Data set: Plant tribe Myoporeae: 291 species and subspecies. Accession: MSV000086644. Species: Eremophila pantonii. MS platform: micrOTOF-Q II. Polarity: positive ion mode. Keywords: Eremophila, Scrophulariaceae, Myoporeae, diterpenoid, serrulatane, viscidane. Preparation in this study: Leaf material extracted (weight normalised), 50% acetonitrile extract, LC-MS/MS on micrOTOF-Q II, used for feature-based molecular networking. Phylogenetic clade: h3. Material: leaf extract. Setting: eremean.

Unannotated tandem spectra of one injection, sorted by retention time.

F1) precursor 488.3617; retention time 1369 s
• 201.164, 100
• 145.100, 30
• 202.165, 18
• 109.100, 12
• 159.120, 9
• 203.184, 9
• 161.133, 8
• 131.086, 7
• 193.149, 6
• 127.110, 6
• 219.173, 5
• 121.063, 5
• 101.060, 5

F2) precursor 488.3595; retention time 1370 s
• 201.162, 100
• 202.167, 21
• 145.101, 11
• 161.134, 8
• 269.174, 7
• 219.172, 6
• 237.176, 6
• 217.152, 6
• 175.125, 6
• 219.243, 6
• 267.147, 6
• 119.085, 5
• 109.100, 5
• 189.158, 5
• 131.084, 5
• 141.110, 5
• 159.112, 5
• 205.186, 5

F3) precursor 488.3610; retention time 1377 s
• 201.165, 100
• 161.093, 23
• 202.165, 22
• 217.163, 17
• 145.113, 16
• 135.079, 14
• 175.107, 13
• 219.170, 11
• 109.097, 10
• 127.120, 9
• 201.224, 9
• 147.115, 8
• 203.164, 8
• 93.067, 7
• 202.221, 7
• 119.099, 6
• 189.122, 6
• 147.082, 6
• 105.065, 5
• 217.238, 5

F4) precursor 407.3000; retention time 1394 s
• 179.107, 100
• 161.098, 24
• 135.118, 20
• 133.098, 18
• 180.110, 13
• 107.089, 11
• 162.095, 10
• 79.054, 6
• 136.133, 6
• 81.073, 5
• 137.071, 5
• 91.055, 4

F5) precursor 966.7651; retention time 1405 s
• 237.185, 100
• 238.187, 18
• 475.377, 12
• 219.173, 10
• 127.115, 7
• 476.384, 3
• 238.237, 3

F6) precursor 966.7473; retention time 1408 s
• 237.183, 100
• 238.187, 16
• 219.175, 14
• 475.372, 10
• 127.112, 5
• 220.178, 3

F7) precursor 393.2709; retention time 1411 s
• 376.258, 100
• 377.263, 22
• 149.024, 11
• 378.276, 4
• 292.203, 3
• 302.188, 3

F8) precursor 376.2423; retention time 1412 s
• 302.181, 100
• 275.186, 49
• 292.262, 44
• 292.200, 36
• 209.133, 35
• 293.214, 34
• 294.175, 28

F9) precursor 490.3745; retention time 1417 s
• 219.173, 100
• 201.165, 80
• 161.131, 74
• 109.101, 60
• 127.110, 59
• 119.086, 58
• 203.179, 45
• 159.118, 42
• 145.098, 32
• 105.069, 30
• 220.175, 27
• 208.184, 25
• 147.119, 23
• 81.072, 23
• 237.188, 22
• 93.070, 21
• 95.084, 19
• 177.158, 18
• 111.080, 18
• 97.061, 18
• 121.100, 18
• 175.149, 17

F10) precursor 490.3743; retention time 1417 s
• 219.171, 100
• 161.132, 87
• 201.162, 66
• 119.085, 52
• 109.100, 51
• 145.101, 37
• 203.179, 35
• 159.117, 33
• 81.068, 28
• 127.111, 27
• 208.179, 27
• 175.151, 23
• 125.095, 20
• 150.139, 20
• 95.084, 19
• 105.072, 19
• 237.185, 18
• 111.080, 18
• 107.087, 18
• 93.071, 17
• 191.177, 17
• 133.100, 16

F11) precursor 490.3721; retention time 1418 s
• 219.173, 100
• 201.161, 76
• 119.085, 70
• 159.117, 60
• 208.182, 48
• 161.134, 45
• 237.178, 44
• 109.103, 37
• 127.113, 37
• 121.101, 36
• 203.184, 30
• 145.107, 30
• 107.084, 28
• 111.080, 28
• 105.071, 25
• 81.068, 24
• 93.069, 23
• 135.121, 19
• 133.100, 19
• 97.063, 17
• 175.148, 17
• 202.167, 16

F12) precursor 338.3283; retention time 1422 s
• 83.086, 100
• 97.100, 77
• 69.069, 73
• 114.090, 57
• 100.076, 40
• 71.085, 39
• 97.063, 38
• 121.102, 36
• 95.085, 36
• 81.069, 34
• 111.079, 34
• 111.117, 31
• 85.101, 28
• 86.060, 28
• 67.053, 27
• 107.085, 26
• 109.100, 25
• 128.107, 24
• 135.115, 22
• 338.331, 17
• 98.102, 17
• 142.123, 15

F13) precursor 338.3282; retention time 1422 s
• 97.101, 100
• 83.085, 94
• 69.070, 56
• 95.085, 49
• 111.118, 46
• 114.091, 46
• 81.070, 42
• 135.114, 40
• 71.085, 34
• 100.075, 33
• 93.070, 27
• 111.080, 26
• 109.100, 25
• 97.066, 25
• 128.109, 22
• 86.061, 21
• 142.122, 21
• 85.103, 20
• 125.097, 19
• 149.131, 14
• 156.138, 13
• 163.147, 13

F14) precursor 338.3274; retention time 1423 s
• 83.085, 100
• 97.100, 91
• 69.070, 71
• 95.086, 56
• 114.092, 43
• 111.115, 41
• 109.101, 39
• 121.102, 36
• 71.085, 36
• 81.070, 35
• 135.116, 32
• 100.074, 32
• 125.096, 25
• 97.064, 24
• 107.084, 24
• 149.133, 24
• 128.108, 22
• 93.069, 22
• 163.148, 16
• 86.062, 15
• 67.054, 15
• 123.114, 14

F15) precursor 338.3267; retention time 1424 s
• 97.101, 100
• 83.086, 82
• 69.070, 67
• 114.091, 42
• 95.086, 35
• 100.075, 34
• 81.071, 34
• 125.095, 34
• 111.117, 34
• 71.085, 34
• 111.082, 32
• 109.099, 28
• 135.116, 27
• 97.065, 27
• 128.105, 24
• 67.054, 23
• 86.061, 22
• 85.100, 22
• 121.101, 21
• 149.133, 20
• 107.085, 17
• 125.131, 15

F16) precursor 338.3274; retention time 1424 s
• 83.085, 100
• 97.101, 84
• 95.085, 68
• 69.070, 63
• 71.085, 38
• 85.100, 34
• 100.077, 32
• 109.102, 31
• 111.079, 30
• 111.117, 29
• 135.118, 29
• 114.090, 28
• 81.071, 28
• 149.131, 28
• 121.101, 26
• 97.064, 23
• 128.107, 20
• 125.096, 19
• 107.087, 19
• 125.131, 18
• 86.057, 17
• 123.118, 13

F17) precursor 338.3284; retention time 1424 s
• 83.085, 100
• 97.101, 92
• 69.070, 74
• 81.069, 56
• 95.084, 49
• 111.118, 46
• 114.091, 46
• 100.075, 38
• 71.087, 37
• 85.101, 37
• 121.100, 37
• 135.118, 29
• 125.095, 26
• 128.104, 22
• 109.104, 20
• 111.079, 20
• 107.084, 20
• 97.066, 20
• 139.111, 20
• 149.131, 17
• 163.146, 16
• 321.311, 16

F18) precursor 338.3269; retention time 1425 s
• 83.085, 100
• 69.070, 75
• 97.101, 74
• 95.084, 62
• 71.085, 60
• 81.069, 46
• 114.092, 43
• 100.076, 38
• 121.103, 37
• 109.100, 27
• 111.118, 27
• 86.060, 27
• 128.108, 26
• 111.078, 24
• 125.096, 23
• 149.132, 23
• 85.102, 22
• 97.064, 20
• 135.117, 19
• 153.126, 18
• 107.085, 18
• 67.052, 16

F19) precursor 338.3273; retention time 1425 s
• 69.070, 100
• 83.084, 99
• 97.102, 75
• 71.084, 46
• 109.101, 44
• 114.092, 42
• 95.084, 42
• 111.116, 40
• 121.101, 35
• 81.070, 33
• 135.115, 32
• 100.077, 30
• 128.108, 28
• 85.100, 26
• 97.064, 25
• 111.078, 24
• 149.134, 23
• 107.087, 19
• 125.096, 19
• 67.053, 17
• 93.073, 16
• 123.115, 15

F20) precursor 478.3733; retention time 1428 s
• 219.177, 100
• 161.131, 94
• 109.101, 74
• 149.133, 65
• 201.165, 54
• 127.114, 47
• 93.069, 45
• 121.099, 39
• 237.183, 37
• 159.116, 27
• 191.176, 27
• 119.085, 27
• 95.087, 25
• 220.178, 25
• 179.142, 23
• 107.085, 19
• 81.070, 17
• 208.177, 17
• 111.081, 17
• 150.134, 15
• 125.096, 15
• 133.100, 14

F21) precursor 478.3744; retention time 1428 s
• 219.173, 100
• 201.167, 84
• 149.131, 69
• 161.133, 67
• 109.103, 62
• 127.111, 55
• 93.068, 49
• 95.086, 39
• 111.081, 39
• 237.185, 35
• 159.117, 35
• 121.100, 33
• 208.183, 29
• 107.086, 28
• 163.146, 26
• 191.177, 26
• 81.072, 26
• 189.161, 24
• 162.131, 21
• 125.097, 21
• 177.164, 21
• 85.064, 20

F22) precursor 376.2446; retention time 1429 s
• 293.178, 100
• 302.186, 79
• 292.200, 63
• 275.182, 47
• 83.084, 44
• 191.096, 32

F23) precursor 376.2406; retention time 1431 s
• 292.192, 100
• 302.189, 83
• 209.120, 72
• 173.137, 43
• 208.147, 37
• 275.172, 36
• 85.060, 35

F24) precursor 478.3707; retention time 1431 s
• 219.174, 100
• 109.101, 63
• 201.163, 57
• 161.133, 54
• 127.110, 47
• 149.134, 45
• 237.186, 30
• 191.180, 28
• 93.070, 25
• 119.085, 24
• 107.085, 23
• 145.100, 23
• 111.083, 22
• 208.183, 22
• 81.070, 21
• 162.135, 21
• 159.115, 19
• 105.069, 18
• 95.085, 17
• 147.113, 16
• 202.164, 15
• 150.140, 15

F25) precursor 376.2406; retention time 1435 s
• 302.187, 100
• 293.193, 66
• 292.228, 38
• 209.126, 30
• 303.179, 27

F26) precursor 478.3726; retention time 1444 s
• 219.175, 100
• 161.133, 66
• 201.165, 62
• 109.101, 43
• 237.184, 41
• 149.134, 40
• 127.113, 35
• 111.079, 33
• 189.162, 30
• 93.069, 30
• 159.116, 26
• 220.174, 19
• 107.084, 15
• 105.070, 14
• 121.102, 14
• 113.099, 13
• 163.150, 13
• 119.085, 12
• 202.167, 12
• 179.136, 12
• 147.114, 12
• 95.087, 11

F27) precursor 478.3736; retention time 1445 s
• 219.175, 100
• 161.133, 72
• 201.165, 52
• 109.100, 48
• 149.132, 44
• 127.114, 32
• 107.085, 26
• 237.186, 25
• 111.078, 24
• 95.086, 21
• 159.117, 20
• 119.084, 16
• 175.146, 16
• 147.117, 16
• 125.096, 14
• 93.071, 14
• 121.101, 13
• 113.092, 12
• 135.115, 12
• 163.148, 11
• 177.163, 11
• 162.136, 11

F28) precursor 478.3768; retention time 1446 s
• 219.175, 100
• 149.132, 72
• 201.166, 51
• 161.136, 42
• 109.102, 42
• 237.189, 37
• 93.069, 36
• 127.111, 33
• 107.086, 26
• 159.119, 26
• 191.180, 23
• 175.150, 20
• 111.082, 18
• 208.180, 18
• 177.161, 18
• 189.171, 17
• 202.163, 14
• 119.084, 14
• 95.086, 13
• 123.117, 13
• 113.096, 12
• 145.101, 12

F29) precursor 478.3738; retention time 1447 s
• 219.172, 100
• 161.132, 100
• 149.133, 83
• 109.101, 65
• 201.162, 61
• 93.069, 39
• 111.082, 35
• 159.115, 34
• 237.185, 33
• 121.101, 32
• 127.111, 32
• 191.176, 31
• 208.181, 29
• 105.066, 27
• 175.150, 27
• 107.085, 26
• 189.163, 22
• 95.086, 21
• 145.101, 19
• 81.068, 17
• 119.087, 17
• 220.178, 16

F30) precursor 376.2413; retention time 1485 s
• 302.184, 100
• 293.181, 42
• 292.201, 39
• 276.209, 28
• 360.283, 27
